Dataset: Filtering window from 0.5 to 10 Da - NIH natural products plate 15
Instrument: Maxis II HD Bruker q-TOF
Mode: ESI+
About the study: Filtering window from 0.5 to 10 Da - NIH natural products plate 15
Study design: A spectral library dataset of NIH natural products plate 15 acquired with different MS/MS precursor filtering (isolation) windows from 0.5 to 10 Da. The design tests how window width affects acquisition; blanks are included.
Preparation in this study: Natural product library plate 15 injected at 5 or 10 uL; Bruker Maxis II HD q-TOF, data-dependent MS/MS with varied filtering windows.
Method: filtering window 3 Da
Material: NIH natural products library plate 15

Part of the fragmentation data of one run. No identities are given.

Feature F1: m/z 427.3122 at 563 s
351.1779/100%
251.1983/17%
409.2940/11%
409.1660/10%
233.1926/9%
177.1658/8%
370.1310/7%
391.2850/6%
195.1750/6%
341.1629/6%
169.0832/5%
237.1490/5%
252.1988/5%
109.1029/4%

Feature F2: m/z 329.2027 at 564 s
255.1969/100%
209.1912/80%
237.1861/52%
265.1804/20%
256.1990/15%
247.1698/14%
210.1943/12%
191.1802/12%
293.1757/11%
283.1906/11%
238.1889/8%
219.1759/8%
97.1015/6%
201.1644/5%
275.1637/4%

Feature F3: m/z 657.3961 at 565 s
255.1968/100%
283.1915/89%
237.1860/61%
209.1910/49%
311.1861/49%
265.1805/35%
247.1700/23%
293.1752/21%
329.1954/15%
256.1997/14%
284.1939/12%
275.1646/10%
219.1757/8%
238.1890/8%
312.1878/7%
210.1945/6%
266.1841/5%
191.1802/5%
201.1638/5%
251.1641/5%
229.1592/4%

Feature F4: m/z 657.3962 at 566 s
255.1960/100%
283.1907/80%
237.1853/58%
311.1854/45%
209.1906/45%
265.1804/33%
293.1752/20%
247.1695/20%
329.1959/13%
256.1995/12%
284.1933/12%
275.1631/11%
238.1882/7%
219.1741/7%
312.1882/7%
210.1922/5%
201.1650/5%
266.1830/5%
191.1793/4%

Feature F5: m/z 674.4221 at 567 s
346.2220/100%
311.1857/41%
283.1916/34%
329.1974/21%
347.2227/19%
255.1944/12%
312.1876/7%
330.2010/6%
265.1863/6%
237.1850/4%

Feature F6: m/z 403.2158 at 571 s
287.1262/100%
288.1255/21%
305.1347/17%
287.1664/4%

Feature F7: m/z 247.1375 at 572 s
247.1348/100%
185.1326/62%
229.1216/33%
186.9289/25%
168.9192/23%
175.0778/10%
230.1224/9%
173.0979/9%
149.0600/9%
186.1327/8%
170.9126/7%
90.9761/7%
188.9267/7%
159.0800/7%
159.1210/6%
219.1453/6%
231.1453/6%
161.0625/5%
143.0824/5%
173.1304/5%
124.0943/4%
206.1254/4%
201.1302/4%
191.0988/4%
152.9430/4%
183.1031/4%
177.0600/3%
205.0854/3%
206.9383/3%
81.0689/3%
133.1033/3%
145.0638/3%
187.1137/3%
141.0953/3%
175.0988/3%
155.9858/3%

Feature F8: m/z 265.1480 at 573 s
229.1228/100%
247.1338/87%
217.1252/69%
189.1294/32%
201.1283/32%
185.1302/31%
248.1367/29%
149.0569/27%
161.1305/23%
235.1343/22%
95.0846/19%
137.0941/16%
163.0793/16%
149.1310/15%
177.0604/15%
219.1376/15%
117.0722/15%
163.1124/14%
188.1160/14%
205.1175/13%
218.1252/12%
199.1098/11%
228.0614/11%
230.0583/11%
179.0640/10%
207.1013/10%
248.1788/10%
186.9373/10%
178.0679/10%
167.0702/10%
162.9717/9%
190.1308/9%
139.0790/9%
185.1019/9%
93.0716/9%
109.0981/8%

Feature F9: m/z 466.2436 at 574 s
199.0161/100%
389.1868/26%
267.0787/16%
135.1162/13%
177.1622/12%
201.0147/8%
200.0195/8%
367.1208/5%
121.1008/5%
149.1340/5%
255.0776/5%
293.1047/5%

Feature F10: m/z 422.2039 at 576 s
404.1854/100%
405.1885/26%

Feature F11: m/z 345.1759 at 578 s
273.1125/100%
217.0486/46%
231.0649/27%
313.1436/25%
271.0971/24%
257.0816/22%
199.0403/20%
274.1155/19%
213.0565/17%
289.1065/16%
258.0855/11%
229.0833/11%
303.1226/9%
255.1022/9%
243.1021/8%
330.0740/7%
314.1497/6%
235.0594/6%
232.0660/4%
218.0542/4%
265.1766/4%
266.1820/4%

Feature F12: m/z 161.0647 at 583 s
91.0542/100%
161.0628/53%
84.9573/20%
101.0053/19%
141.9647/14%
113.9623/12%
117.0647/9%
118.0739/9%
97.9671/9%
85.0277/8%
115.0105/7%
129.9525/6%
155.0659/6%
138.0843/6%
148.9877/6%
102.9478/5%
105.0357/5%
132.9472/5%
128.0110/5%
92.0598/5%
115.1000/5%
122.0872/5%
50.0137/5%
56.9669/4%
139.8512/4%
133.0596/4%
143.0856/4%
127.0412/4%
145.1331/4%

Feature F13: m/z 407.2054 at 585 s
199.0163/100%
389.1890/22%
201.0136/13%
189.1639/10%
249.1842/8%
227.0469/8%
135.1161/7%
191.1793/7%
407.1996/6%
200.0194/6%
390.1912/5%

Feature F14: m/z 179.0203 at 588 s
101.0025/100%
119.0496/16%
102.0035/6%
91.0554/6%

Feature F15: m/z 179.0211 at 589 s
101.0033/100%
119.0497/15%
91.0553/6%
102.0081/5%

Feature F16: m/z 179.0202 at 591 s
101.0029/100%
119.0495/11%
163.0386/5%

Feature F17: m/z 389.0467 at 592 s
187.1450/100%
220.1470/98%
203.1793/96%
249.1897/92%
173.0398/88%
311.0417/86%
136.0456/77%
191.1131/73%
263.0218/73%
147.1179/69%
287.1163/67%
143.0904/65%
162.9868/65%
360.0883/64%
172.9535/62%
214.9845/61%
169.9083/60%
144.0861/59%
167.0289/59%
273.2225/59%
321.0034/59%
268.0523/58%
253.1764/57%
279.1723/56%
309.9665/56%
105.0703/54%
123.1173/54%
154.8333/54%
331.0026/54%
349.2099/53%
319.1541/52%
127.9232/51%
167.1086/51%
162.1352/49%
208.1552/49%
235.0111/49%

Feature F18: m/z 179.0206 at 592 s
101.0034/100%
119.0498/15%
163.0393/6%

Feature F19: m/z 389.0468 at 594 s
97.0672/100%
149.0252/88%
129.0725/60%
79.0546/55%
329.0454/53%
219.2168/53%
149.1430/50%
339.1125/50%
143.1046/49%
153.0869/49%
223.0896/49%
123.0842/49%
135.0042/47%
303.0687/45%
381.1495/44%
204.1820/43%
317.2144/42%
217.0237/40%
98.9968/39%
237.1858/39%
262.0780/39%
119.0901/38%
326.9787/38%
344.2019/38%
204.9895/37%
308.9664/37%
191.1104/36%
358.1408/36%
257.1137/36%
137.0398/35%
207.0238/35%
138.9708/34%
331.0532/34%
189.1670/34%
311.9365/33%
350.1392/33%

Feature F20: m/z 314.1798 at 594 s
314.1751/100%
135.0441/20%
223.0617/10%
112.0753/9%
225.0409/7%
299.0622/7%
179.1306/7%
279.2324/7%
207.0318/6%
155.1435/4%
261.2223/4%
224.0661/3%
86.0945/3%
279.1975/3%
95.0871/2%
215.1797/2%
281.0556/2%
157.0841/2%
251.2346/2%
149.0657/2%
98.0947/2%
141.0867/2%
280.2413/2%
136.0474/2%
229.0866/2%
139.0765/1%
135.1225/1%
199.0750/1%
201.0924/1%
79.0567/1%
149.1383/1%
211.0706/1%
181.1571/1%
187.1519/1%
125.0944/1%
179.1036/1%

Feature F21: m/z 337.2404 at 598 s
179.9631/100%
197.9724/95%
257.9726/64%
180.9965/55%
275.9938/51%
215.9851/49%
270.0543/31%
261.1520/26%
101.9417/25%

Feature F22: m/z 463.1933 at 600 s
265.1782/100%
220.9983/45%

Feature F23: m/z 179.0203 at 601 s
101.0031/100%
119.0484/20%

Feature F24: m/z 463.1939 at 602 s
244.1666/100%
403.2307/15%
461.2834/14%
386.2339/9%
257.0866/9%
136.0409/8%
132.0868/6%
247.1273/6%
360.1298/6%
244.2042/6%
410.7151/6%
163.0451/5%
303.0514/5%
165.0860/5%
262.1777/5%
220.1272/5%
349.1504/5%
104.9155/5%
137.1375/5%
192.2194/5%
262.0651/5%
328.2740/5%
215.1214/5%
323.1688/5%
324.1415/5%
160.1190/5%
189.1669/5%
193.9984/5%
442.0870/5%
162.9740/5%
182.0554/5%
343.1847/5%
248.2630/4%
383.3141/4%
80.9482/4%
242.9824/4%

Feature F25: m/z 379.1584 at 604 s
186.0655/100%
187.0689/16%
248.0618/5%
171.0406/4%

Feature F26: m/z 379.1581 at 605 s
186.0655/100%
187.0687/10%
248.0645/5%
173.0577/4%

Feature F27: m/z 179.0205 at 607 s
101.0026/100%
119.0496/13%

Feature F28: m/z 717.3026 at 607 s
249.0768/100%
389.1596/44%
195.0659/33%
221.0816/33%
317.1382/13%
417.1535/12%
250.0793/11%
381.1327/9%
390.1622/9%
151.0753/5%
353.1378/4%

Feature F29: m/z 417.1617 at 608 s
195.0658/100%
221.0816/89%
389.1590/51%
338.1723/16%
249.0755/15%
222.0848/11%
390.1617/11%
196.0685/8%
339.1741/5%
206.0569/4%

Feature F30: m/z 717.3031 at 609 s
249.0768/100%
389.1595/45%
195.0657/30%
221.0818/29%
417.1540/14%
317.1378/12%
250.0787/11%
381.1328/10%
390.1631/9%

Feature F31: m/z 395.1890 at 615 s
316.1896/100%
322.0989/41%
163.0349/38%
317.2022/37%
275.0271/31%
154.9818/31%
317.0188/28%
339.0855/28%
257.0177/28%
317.1887/26%
340.1280/26%
205.1204/25%
359.1758/21%
378.1913/20%
141.0880/19%
179.1036/18%
79.0210/17%
164.9301/17%
228.1040/17%
200.1008/16%
307.1345/15%
199.0337/15%
141.1258/15%
150.0595/15%
303.0167/14%
318.2099/14%
121.0636/14%
239.0046/14%
165.0054/13%
152.9811/13%
357.1594/13%
136.9769/13%
85.9872/12%
178.0888/12%
346.2184/12%
215.0281/11%

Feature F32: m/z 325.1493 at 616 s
279.1379/100%
307.1320/89%
281.1536/85%
297.1486/30%
265.0874/25%
237.0877/23%
253.1580/22%
251.1441/22%
280.1415/21%
308.1357/21%
282.1574/19%
223.0746/17%
209.0950/14%
221.0615/12%
209.0621/11%
267.0660/10%
235.0755/9%
181.1015/9%
211.1127/9%
236.0816/8%
207.0791/8%
269.1522/7%
239.1070/7%
296.1064/7%
197.0589/7%
223.1481/7%
210.1028/7%
283.0920/7%
243.0644/6%
261.1244/6%
251.0695/6%
246.9347/6%
298.1506/6%
251.1118/6%
252.1423/6%
237.0590/6%

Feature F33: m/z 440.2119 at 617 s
384.1433/100%
385.1445/21%
199.0156/7%

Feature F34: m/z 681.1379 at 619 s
649.0998/100%
365.1943/100%
387.1833/83%
261.0420/51%
337.2340/47%
369.1718/43%
366.1967/43%
385.1871/28%
351.1594/26%
650.1030/24%
367.1890/21%
287.0520/20%
259.0476/19%
369.2585/17%
243.0295/17%
387.0141/16%
231.0292/16%
621.1014/16%
245.0454/14%
589.0883/11%
557.2783/9%
349.1693/9%
386.1834/9%
527.2701/8%
229.0350/7%
617.0676/7%
260.0515/7%
275.0565/7%
431.1304/7%
367.2697/7%
585.0496/7%
590.0790/7%
401.1213/6%
249.0436/6%
354.9887/6%
213.0311/6%

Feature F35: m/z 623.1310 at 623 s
591.0944/100%
329.0115/38%
592.0978/29%
531.0735/28%
559.0663/15%
257.0458/13%
275.0573/11%
563.0983/10%
532.0771/8%
330.0132/7%
593.0928/6%
287.0539/6%
549.0840/6%
315.0314/5%
609.1027/4%
560.0695/4%

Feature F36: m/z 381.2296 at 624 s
381.2249/100%
309.0186/9%
349.0320/5%
299.0227/4%
232.9939/4%
153.1015/4%
248.9743/3%
303.0408/3%
159.1218/3%
123.0555/3%
311.0030/3%
319.0081/3%
363.3166/3%
309.1129/3%
355.0735/3%
271.0972/3%
363.1385/3%
163.0754/3%
214.0962/3%
293.0273/3%
294.0524/3%
360.0540/3%
125.1281/3%
327.1258/3%
240.9507/3%
302.9889/3%
312.0135/3%
342.0549/3%
259.1575/3%
305.1345/2%
311.0907/2%
340.9198/2%
243.0675/2%
293.1702/2%
336.0302/2%
344.0431/2%

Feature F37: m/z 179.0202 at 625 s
101.0026/100%
119.0492/17%
162.9704/5%

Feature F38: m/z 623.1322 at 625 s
591.0942/100%
329.0112/37%
592.0986/27%
531.0744/26%
559.0690/16%
257.0440/13%
275.0561/11%
563.0988/10%
532.0761/7%
549.0853/5%
593.0959/5%
287.0537/4%
330.0145/4%

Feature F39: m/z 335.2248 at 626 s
153.0875/100%
205.1198/62%
179.9633/13%
154.0918/13%
257.9755/11%
215.9825/10%
197.9699/6%
275.9928/5%

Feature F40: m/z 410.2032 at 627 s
354.1320/100%
355.1391/19%
